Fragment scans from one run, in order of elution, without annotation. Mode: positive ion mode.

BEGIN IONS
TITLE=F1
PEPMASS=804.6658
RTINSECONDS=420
804.6623 100
184.0735 39
745.5121 27
621.4858 20
745.4719 17
663.5696 15
746.6065 11
185.0751 7
413.2686 7
621.5158 6
799.6043 3
798.6188 3
797.6100 3
502.3317 3
END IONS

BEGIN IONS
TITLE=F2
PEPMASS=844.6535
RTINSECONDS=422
786.6014 100
844.6512 26
184.0731 13
END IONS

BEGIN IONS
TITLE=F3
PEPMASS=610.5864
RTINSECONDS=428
610.5857 100
575.4972 47
369.3588 13
59.0639 10
339.2875 9
312.2656 5
337.2777 5
313.2678 3
593.5005 3
59.0714 2
END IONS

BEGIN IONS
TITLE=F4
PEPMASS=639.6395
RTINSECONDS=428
639.6299 100
88.1130 50
534.5162 25
264.2747 24
534.5538 10
END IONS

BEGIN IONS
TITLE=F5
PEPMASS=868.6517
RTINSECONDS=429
810.5967 100
184.0789 18
765.4719 14
808.5337 7
END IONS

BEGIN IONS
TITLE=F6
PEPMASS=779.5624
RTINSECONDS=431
638.5598 100
390.3110 26
389.3058 17
637.5533 10
393.2901 9
390.2626 8
386.2895 6
392.3054 5
388.2811 5
391.2821 5
388.2946 5
761.5920 4
387.2781 4
416.3195 3
END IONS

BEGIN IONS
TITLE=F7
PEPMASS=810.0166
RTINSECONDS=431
184.0743 100
750.5182 62
626.5336 17
626.5883 14
750.5754 14
185.0763 13
626.4988 12
146.9799 11
625.5871 8
604.5296 8
124.9993 6
625.5218 6
807.6304 3
END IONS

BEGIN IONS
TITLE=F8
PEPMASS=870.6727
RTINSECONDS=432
812.6183 100
870.6681 22
184.0737 13
END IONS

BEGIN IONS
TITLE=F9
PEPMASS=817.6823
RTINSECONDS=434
817.6777 100
759.6365 62
758.5192 40
184.0727 39
759.5765 28
634.5188 4
633.5340 3
758.6168 3
465.3420 3
799.6807 2
655.6074 2
757.2098 2
125.0033 2
465.3588 2
END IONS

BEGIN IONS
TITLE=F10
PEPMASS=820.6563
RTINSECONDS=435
762.6007 100
184.0734 88
END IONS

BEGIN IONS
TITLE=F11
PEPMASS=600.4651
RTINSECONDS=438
600.4690 100
415.2419 53
583.4450 50
133.0811 12
177.1069 7
END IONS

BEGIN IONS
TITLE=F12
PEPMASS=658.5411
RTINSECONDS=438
623.5025 100
658.5353 70
641.5137 53
339.2888 51
285.2196 31
337.2790 22
245.2217 14
267.2214 12
339.2549 11
361.2679 9
641.5643 8
145.0999 7
203.1408 6
311.2585 5
END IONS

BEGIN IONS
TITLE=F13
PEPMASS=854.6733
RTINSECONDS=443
796.6213 100
854.6736 19
184.0731 13
END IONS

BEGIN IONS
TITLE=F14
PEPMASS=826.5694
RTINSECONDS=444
826.5804 100
767.4991 17
184.0742 12
767.5240 4
766.5137 3
823.9148 2
162.9613 1
186.0753 1
185.0803 1
766.4864 1
309.2845 1
307.2690 1
END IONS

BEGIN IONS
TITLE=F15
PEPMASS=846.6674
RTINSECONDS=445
788.6183 100
184.0740 17
END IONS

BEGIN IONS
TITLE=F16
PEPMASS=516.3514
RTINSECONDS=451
471.3326 100
277.2187 92
253.1441 59
359.2165 26
121.0612 20
73.0310 8
END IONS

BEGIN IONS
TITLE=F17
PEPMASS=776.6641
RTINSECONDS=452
184.0734 100
185.0768 18
186.0784 14
733.5065 12
635.5441 5
385.2746 3
392.2965 3
END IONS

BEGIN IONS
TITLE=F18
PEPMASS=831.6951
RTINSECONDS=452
831.6953 100
184.0734 28
773.6538 21
772.4993 1
END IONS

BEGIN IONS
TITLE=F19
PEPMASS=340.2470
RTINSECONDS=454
298.1521 100
211.0924 53
323.1037 26
57.0711 22
END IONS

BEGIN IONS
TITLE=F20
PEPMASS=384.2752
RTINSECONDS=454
384.2792 100
255.1194 76
227.1367 10
227.1261 5
END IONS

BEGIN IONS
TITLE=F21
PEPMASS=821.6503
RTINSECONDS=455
821.6469 100
762.5746 29
638.5835 17
763.6016 2
184.0745 1
761.4154 1
761.5505 1
END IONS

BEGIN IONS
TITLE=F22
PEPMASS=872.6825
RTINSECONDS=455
814.6335 100
184.0736 22
689.5771 5
785.5861 3
785.6043 3
END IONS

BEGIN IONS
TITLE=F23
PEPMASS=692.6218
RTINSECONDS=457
692.6191 100
100.1127 31
632.4625 18
319.1951 12
320.1951 9
551.3342 6
376.2209 5
294.1796 2
83.0848 2
321.2202 2
74.0944 2
83.0943 1
632.5032 1
END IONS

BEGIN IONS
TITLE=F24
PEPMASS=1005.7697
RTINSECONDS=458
615.4966 100
413.2682 26
1005.7681 15
END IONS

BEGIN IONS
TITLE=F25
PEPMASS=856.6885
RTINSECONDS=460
798.6429 100
798.6151 57
184.0754 42
673.4986 15
797.4935 14
796.5059 12
797.5192 11
559.4062 10
796.6414 9
773.5424 9
796.5597 7
822.6487 5
673.5444 4
798.6830 4
END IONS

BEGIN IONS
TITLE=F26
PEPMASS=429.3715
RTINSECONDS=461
429.3707 100
165.0937 20
165.0774 7
271.1512 6
121.0681 2
END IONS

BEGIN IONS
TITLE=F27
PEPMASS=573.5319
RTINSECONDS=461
573.5374 100
500.4425 38
299.2684 5
59.0655 4
556.4453 3
END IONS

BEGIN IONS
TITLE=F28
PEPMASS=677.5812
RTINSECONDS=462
677.5856 100
59.0618 22
579.5295 11
END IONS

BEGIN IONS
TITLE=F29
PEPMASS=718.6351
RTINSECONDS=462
718.6343 100
184.0752 78
100.1124 62
658.4664 24
322.2097 19
319.1873 10
320.1904 7
185.0782 6
83.0877 4
658.5045 3
124.9998 3
376.2310 3
375.2243 3
320.2010 2
END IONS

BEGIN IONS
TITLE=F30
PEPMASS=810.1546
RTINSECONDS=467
750.5738 100
626.5832 73
751.5878 8
184.0752 5
627.5944 4
630.6105 3
END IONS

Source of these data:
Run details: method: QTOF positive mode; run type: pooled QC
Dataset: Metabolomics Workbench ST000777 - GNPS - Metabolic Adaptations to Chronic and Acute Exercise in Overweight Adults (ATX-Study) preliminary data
